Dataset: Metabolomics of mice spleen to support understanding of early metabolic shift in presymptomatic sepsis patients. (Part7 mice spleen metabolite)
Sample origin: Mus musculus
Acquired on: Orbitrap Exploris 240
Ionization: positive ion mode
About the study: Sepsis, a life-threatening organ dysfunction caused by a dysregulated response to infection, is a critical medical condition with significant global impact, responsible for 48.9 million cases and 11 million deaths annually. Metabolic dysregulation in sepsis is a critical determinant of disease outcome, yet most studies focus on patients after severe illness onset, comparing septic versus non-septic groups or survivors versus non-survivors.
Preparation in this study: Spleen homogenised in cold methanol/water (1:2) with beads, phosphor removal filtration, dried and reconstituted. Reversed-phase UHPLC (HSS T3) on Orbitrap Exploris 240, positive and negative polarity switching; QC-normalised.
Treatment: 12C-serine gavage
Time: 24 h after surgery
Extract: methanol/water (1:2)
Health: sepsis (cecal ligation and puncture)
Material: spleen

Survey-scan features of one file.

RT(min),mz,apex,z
5.14,772.466,8.8e5,-
5.14,617.774,7.6e5,1
5.14,147.076,5.8e5,-
5.14,771.965,5.6e5,1
5.14,342.166,5.6e5,-
5.14,732.955,4.8e5,2
5.14,429.248,4.4e5,2
5.14,340.719,4.4e5,-
5.14,507.979,4.3e5,-
5.14,515.146,3.4e5,-
5.14,618.575,3.1e5,-
5.14,173.078,2.9e5,-
5.14,528.800,2.9e5,2
5.14,352.869,2.8e5,-
5.14,515.314,2.7e5,-
5.14,286.176,2.6e5,-
5.14,321.700,2.6e5,-
5.14,221.642,2.5e5,-
5.14,364.873,2.5e5,3
5.15,241.118,1.6e6,-
5.15,240.134,1.1e6,-
5.15,296.124,1.0e6,1
5.15,89.060,9.9e5,-
5.15,268.127,8.8e5,-
5.15,239.103,7.5e5,-
5.15,444.779,6.8e5,2
5.15,261.144,5.2e5,-
5.15,229.118,4.7e5,-
5.15,388.256,3.8e5,-
5.15,258.174,3.8e5,-
5.15,370.748,3.6e5,-
5.15,378.081,3.4e5,-
5.16,245.113,5.3e5,-
5.16,368.229,3.4e5,-
5.16,451.925,2.6e5,3
5.17,259.129,1.2e6,-
5.17,666.386,7.3e5,2
5.17,159.028,5.5e5,-
5.17,381.213,4.3e5,-
5.17,413.238,3.0e5,3
5.17,403.231,2.9e5,-
5.17,455.225,2.6e5,-
5.18,550.223,1.9e6,-
5.18,467.225,1.6e6,1
5.18,90.055,1.5e6,-
5.18,187.108,1.3e6,-
5.18,544.255,1.1e6,-
5.18,291.049,1.0e6,1
5.18,551.304,8.0e5,-
5.18,114.055,7.0e5,-
5.18,203.103,5.6e5,-
5.18,567.101,5.5e5,-
5.18,138.043,4.9e5,-
5.18,619.354,4.0e5,2
5.18,314.111,4.0e5,-
5.18,345.213,3.5e5,-
5.18,345.225,2.8e5,-
5.19,253.118,1.5e6,1
5.19,573.648,1.0e6,3
5.19,604.349,4.5e5,2
5.19,359.204,4.4e5,-
5.19,537.278,4.2e5,-
5.19,243.183,3.8e5,-
5.19,215.103,2.7e5,-
5.19,233.113,2.6e5,-
5.19,236.128,2.5e5,-
5.20,302.195,8.8e5,-
5.20,603.383,5.0e5,-
5.20,305.134,3.6e5,-
5.20,99.044,3.1e5,-
5.20,430.488,2.8e5,-
5.22,527.980,1.1e6,3
5.22,362.086,7.1e5,-
5.22,359.240,4.1e5,-
5.22,262.645,3.8e5,-
5.22,359.192,3.3e5,-
5.22,328.696,3.3e5,-
5.22,453.754,3.0e5,-
5.22,423.260,2.9e5,-
5.22,524.283,2.8e5,-
5.23,310.140,1.9e6,-
5.23,208.133,1.0e6,1
5.23,441.209,8.1e5,-
5.23,290.135,4.8e5,-
5.23,177.087,4.0e5,-
5.23,272.124,3.7e5,-
5.23,431.214,3.1e5,-
5.23,293.113,2.7e5,-
5.24,211.105,1.5e6,-
5.24,345.250,6.4e5,-
5.24,357.250,5.3e5,1
5.24,478.251,4.9e5,-
5.24,389.251,4.9e5,-
5.24,289.048,4.1e5,-
5.24,513.964,3.9e5,3
5.24,190.121,2.9e5,-
5.25,177.102,2.2e6,-
5.25,535.201,1.9e6,-
5.25,302.182,1.8e6,-
5.25,557.183,1.0e6,-
5.25,365.218,9.6e5,-
5.25,456.220,9.2e5,-
5.25,375.260,7.8e5,-
5.25,153.054,6.3e5,-
5.25,385.238,5.2e5,2
5.25,429.188,4.7e5,-
5.25,354.214,4.2e5,-
5.25,317.182,3.6e5,-
5.25,239.648,3.2e5,-
5.25,451.229,3.2e5,-
5.25,144.066,3.0e5,-
5.25,629.325,2.5e5,-
5.25,511.957,2.5e5,3
5.26,260.160,1.8e6,1
5.26,324.192,1.7e6,-
5.26,283.129,1.5e6,-
5.26,120.066,1.4e6,-
5.26,335.151,1.3e6,2
5.26,395.229,7.3e5,-
5.26,153.041,6.1e5,-
5.26,306.060,5.6e5,-
5.26,407.250,5.3e5,-
5.26,669.295,5.2e5,-
5.26,345.213,3.9e5,-
5.26,135.030,3.7e5,-
5.26,430.314,3.2e5,-
5.26,215.660,3.0e5,-
5.26,368.029,2.9e5,-
5.26,69.034,2.4e5,-
5.27,447.269,1.2e6,2
5.27,288.155,1.0e6,-
5.27,241.116,9.9e5,-
5.27,171.113,5.6e5,-
5.27,201.123,5.5e5,-
5.27,709.622,4.8e5,-
5.27,709.822,4.7e5,-
5.27,357.213,4.4e5,-
5.27,282.143,3.7e5,-
5.27,710.023,3.0e5,-
5.27,442.748,2.5e5,-
5.28,364.742,2.1e6,2
5.28,260.197,1.2e6,-
5.28,279.690,5.5e5,-
5.28,571.320,3.9e5,-
5.28,327.190,3.7e5,-
5.28,237.090,3.1e5,-
5.28,342.156,2.9e5,-
5.28,351.164,2.7e5,-
5.28,428.261,2.6e5,-
5.29,333.192,1.3e6,1
5.29,120.081,3.2e5,-
5.31,229.663,8.5e5,-
5.31,346.197,8.2e5,-
5.31,359.240,7.6e5,-
5.31,235.111,7.2e5,-
5.31,661.316,7.0e5,-
5.31,414.271,5.4e5,-
5.31,361.245,5.3e5,-
5.31,469.965,4.7e5,3
5.31,387.272,4.0e5,-
5.31,73.084,3.3e5,-
5.32,551.322,2.0e6,2
5.32,320.175,2.0e6,-
5.32,239.137,1.8e6,-
5.32,331.234,6.7e5,-
5.32,455.284,5.7e5,-
5.32,375.239,5.5e5,-
5.32,367.884,5.3e5,3
5.32,483.286,4.0e5,-
5.32,367.150,3.8e5,-
5.32,317.079,3.4e5,-
5.32,218.152,3.4e5,-
5.32,199.144,3.2e5,-
5.32,402.246,3.0e5,-
5.33,723.829,1.4e6,-
5.33,724.030,1.1e6,-
5.33,724.231,9.9e5,-
5.33,192.138,7.9e5,-
5.33,274.140,6.8e5,-
5.33,749.434,6.2e5,-
5.33,723.629,6.1e5,1
5.33,749.634,5.4e5,-
5.33,724.432,4.6e5,-
5.33,302.196,4.4e5,-
5.33,904.785,4.3e5,-
5.33,603.359,4.2e5,2
5.33,749.835,4.0e5,-
5.33,904.534,3.4e5,2
5.33,161.092,3.1e5,-
5.33,749.233,2.9e5,-
5.34,359.229,2.0e6,-
5.34,153.041,1.7e6,-
5.34,116.071,1.3e6,-
5.34,388.256,1.2e6,-
5.34,292.169,1.1e6,-
5.34,285.083,1.1e6,-
5.34,297.108,1.0e6,-
5.34,375.188,9.4e5,-
5.34,307.065,7.2e5,-
5.34,518.265,6.9e5,2
